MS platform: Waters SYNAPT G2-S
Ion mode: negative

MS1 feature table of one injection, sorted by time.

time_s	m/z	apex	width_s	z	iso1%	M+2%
836	375.875	6.5e2	23	-	-	-
836	117.936	5.6e2	56	-	-	-
836	407.846	4.5e2	20	-	-	-
836	391.843	4.0e2	48	-	-	-
836	428.792	3.1e2	43	-	-	-
836	377.854	2.8e2	33	-	-	-
836	582.771	2.8e2	44	-	-	-
836	505.799	2.8e2	24	-	-	-
836	385.873	2.3e2	56	-	-	-
836	508.772	1.6e2	39	-	-	-
836	595.796	9.6e1	16	-	-	-
841	297.900	9.0e2	47	-	-	-
841	240.904	8.4e2	35	-	-	-
841	307.890	3.5e2	28	-	-	-
841	574.758	3.2e2	35	-	-	-
841	556.808	3.0e2	28	-	-	-
841	354.834	2.5e2	48	-	-	-
844	241.909	3.0e2	24	-	-	-
844	196.920	1.9e2	43	-	-	-
844	692.787	1.7e2	20	-	-	-
844	244.881	1.6e2	31	-	-	-
849	543.821	2.6e2	52	-	-	-
849	396.891	1.3e2	41	-	-	-
852	469.819	2.0e2	24	-	-	-
852	273.889	1.7e2	28	-	-	-
860	241.883	4.8e2	31	-	-	-
860	197.903	2.5e2	36	-	-	-
860	433.872	2.4e2	44	-	-	-
860	331.842	1.7e2	51	-	-	-
860	426.798	1.4e2	43	-	-	-
860	226.967	1.3e2	36	-	-	-
860	582.881	1.3e2	15	-	-	-
860	644.750	1.2e2	28	-	-	-
864	533.834	3.6e2	59	-	-	-
864	316.887	1.8e2	43	-	-	-
864	340.867	1.6e2	52	-	-	-
869	313.846	1.8e2	28	-	-	-
869	710.729	1.4e2	44	-	-	-
869	399.864	9.5e1	36	-	-	-
872	307.851	2.3e2	28	-	-	-
880	271.874	5.3e2	23	-	-	-
